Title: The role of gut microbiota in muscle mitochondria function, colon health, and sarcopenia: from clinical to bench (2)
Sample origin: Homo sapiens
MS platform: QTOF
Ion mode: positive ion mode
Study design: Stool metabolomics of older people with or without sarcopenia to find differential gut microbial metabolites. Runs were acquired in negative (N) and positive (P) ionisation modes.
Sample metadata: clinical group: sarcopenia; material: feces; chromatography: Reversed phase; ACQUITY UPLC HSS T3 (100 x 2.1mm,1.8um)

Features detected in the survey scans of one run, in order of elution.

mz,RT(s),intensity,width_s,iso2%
107.1,164,2.7e2,7,-
260.1,165,6.9e2,4,-
238.1,165,4.9e2,7,-
235.1,165,3.2e2,12,-
236.1,165,2.8e2,5,-
120.1,165,1.2e3,5,-
265.2,165,1.2e3,4,-
188.1,165,6.6e2,2,-
308.2,165,5.4e2,3,-
331.1,165,3.0e2,4,-
86.1,166,1.2e3,3,-
84.1,166,3.6e2,7,-
70.1,166,3.1e2,4,-
210.1,166,8.9e2,2,-
216.1,166,8.6e2,3,-
81.1,166,6.2e2,7,-
241.1,166,5.7e2,10,-
269.1,166,4.4e2,6,-
125.1,166,3.1e2,8,-
141.1,167,7.0e2,6,-
174.1,167,4.6e2,2,-
315.1,167,3.3e2,3,-
302.2,167,8.3e2,7,-
127.1,167,5.2e2,10,-
91.1,167,4.4e2,18,-
239.1,167,4.3e2,3,-
243.1,167,3.3e2,4,-
367.1,167,2.9e2,2,-
156.1,168,1.3e3,19,-
161.1,168,5.0e2,2,-
345.2,168,1.1e3,4,-
213.1,168,9.4e2,34,-
332.2,168,6.5e2,7,-
271.1,168,2.7e2,4,-
201.1,169,9.0e2,3,-
113.1,169,6.2e2,29,-
195.1,169,1.1e3,20,-
310.1,169,1.0e3,3,-
430.3,169,6.0e2,3,-
434.2,169,5.1e2,3,-
282.2,169,3.1e2,2,-
488.3,170,8.8e2,3,-
241.2,170,5.2e2,3,-
214.1,170,4.1e2,7,-
233.1,170,1.1e3,3,-
237.1,170,5.8e2,29,-
85.1,170,4.2e2,17,-
247.1,170,3.9e2,3,-
264.1,170,3.7e2,8,-
86.1,171,1.1e3,3,-
227.1,171,7.4e2,7,-
188.1,171,5.4e2,4,-
197.1,171,8.6e2,8,-
363.2,171,7.9e2,3,-
358.2,171,6.9e2,2,-
227.1,171,5.3e2,12,-
297.1,172,3.7e2,23,-
247.1,172,9.9e2,3,-
360.2,172,8.1e2,4,-
343.2,172,4.9e2,3,-
133.0,172,3.0e2,6,-
239.1,173,5.3e2,27,-
235.1,173,3.2e2,8,-
135.1,173,3.0e2,8,-
260.1,173,2.8e2,6,-
365.2,173,1.3e3,2,-
167.1,173,1.0e3,7,-
91.0,173,3.8e2,6,-
141.1,174,7.1e2,8,-
296.1,175,4.9e2,2,-
123.1,175,4.4e2,39,-
339.0,175,4.2e2,37,-
291.2,175,4.1e2,2,-
303.1,175,1.2e3,4,-
81.1,175,7.0e2,12,-
285.1,175,4.4e2,5,-
77.0,175,4.1e2,18,-
191.0,175,3.3e2,10,-
119.1,176,1.4e3,3,-
147.1,176,1.1e3,3,-
217.1,176,7.3e2,3,-
331.2,176,7.1e2,4,-
79.1,176,5.5e2,51,-
164.1,176,3.9e2,2,-
219.1,176,3.7e2,4,-
201.1,176,2.9e2,2,-
91.1,176,7.6e2,5,-
210.2,176,6.4e2,3,-
84.0,176,3.5e2,2,-
70.1,176,3.3e2,9,-
125.1,176,3.2e2,7,-
84.1,176,2.7e2,4,-
153.1,177,1.2e3,7,-
225.1,177,1.0e3,12,-
231.2,177,5.1e2,4,-
366.2,177,4.9e2,2,-
155.1,177,4.6e2,26,-
274.2,177,3.9e2,5,-
141.1,177,6.3e2,5,-
93.1,177,6.3e2,12,-
239.1,177,5.8e2,18,-
87.0,177,5.4e2,67,-
243.1,177,3.3e2,6,-
181.1,177,2.8e2,4,-
143.0,178,1.2e3,67,-
109.1,178,6.7e2,45,-
200.0,178,2.7e2,4,-
153.1,178,1.1e3,8,-
81.1,178,6.3e2,5,-
197.1,179,9.9e2,6,-
127.1,179,5.6e2,10,-
83.1,179,3.0e2,7,-
227.1,179,8.8e2,8,-
86.1,179,7.7e2,2,-
85.1,179,3.7e2,8,-
207.1,180,9.6e2,9,-
148.1,180,9.5e2,3,-
218.2,180,7.7e2,3,-
336.2,180,6.7e2,3,-
196.1,180,5.7e2,4,-
381.2,180,3.9e2,3,-
267.1,180,8.9e2,8,-
235.1,180,4.3e2,19,-
209.1,181,8.7e2,17,-
126.1,181,7.5e2,2,-
97.1,181,4.9e2,12,-
71.0,181,3.9e2,28,-
265.1,181,1.0e3,11,-
95.1,181,8.0e2,24,-
165.1,181,3.8e2,5,-
267.1,182,1.1e3,8,-
209.1,182,1.0e3,24,-
283.1,182,7.6e2,5,-
114.0,182,6.8e2,4,-
179.1,182,3.9e2,12,-
304.2,182,3.6e2,4,-
281.1,182,3.4e2,6,-
271.1,182,3.1e2,10,-
111.1,182,1.2e3,3,-
113.1,182,1.2e3,3,-
229.1,182,1.1e3,3,-
269.1,182,7.8e2,17,-
264.1,182,7.1e2,3,-
217.2,182,5.3e2,6,-
309.1,182,5.1e2,29,-
146.1,182,4.9e2,7,-
305.0,182,4.5e2,3,-
283.1,182,4.4e2,11,-
137.0,182,4.0e2,27,-
168.0,183,6.4e2,4,-
402.2,183,5.5e2,2,-
91.0,183,4.1e2,4,-
168.1,184,1.2e3,3,-
144.1,184,1.2e3,4,-
409.2,184,1.0e3,2,-
329.1,184,3.9e2,2,-
194.2,185,1.3e3,4,-
371.2,185,1.3e3,3,-
143.1,185,6.7e2,3,-
247.2,185,5.2e2,3,-
202.0,185,5.1e2,2,-
85.0,185,3.5e2,12,-
127.0,185,1.3e3,4,-
188.1,185,4.5e2,3,-
157.1,185,4.5e2,4,-
243.0,185,3.7e2,4,-
285.0,185,3.0e2,3,-
81.0,186,5.5e2,11,-
91.0,186,4.2e2,6,-
77.0,186,4.2e2,13,-
191.1,186,4.0e2,9,-
155.1,186,3.7e2,14,-
276.2,186,7.4e2,3,-
251.1,186,5.4e2,19,-
311.1,186,5.0e2,24,-
120.1,186,4.7e2,5,-
285.1,186,3.6e2,12,-
83.0,186,3.4e2,5,-
199.1,186,2.5e2,4,-
184.1,187,7.0e2,5,-
260.2,187,3.4e2,4,-
172.0,187,3.2e2,5,-
227.1,187,1.2e3,9,-
153.1,187,9.9e2,4,-
113.1,187,7.4e2,9,-
141.1,187,6.9e2,10,-
249.1,187,5.7e2,13,-
137.1,187,5.5e2,15,-
123.1,187,4.7e2,5,-
107.1,187,4.3e2,29,-
265.1,188,1.2e3,13,-
223.1,188,8.7e2,17,-
330.2,188,7.1e2,6,-
72.0,188,4.1e2,19,-
197.1,188,5.2e2,10,-
313.2,188,3.0e2,2,-
283.1,189,1.2e3,4,-
141.1,189,4.9e2,7,-
336.2,189,4.8e2,2,-
327.2,189,2.9e2,2,-
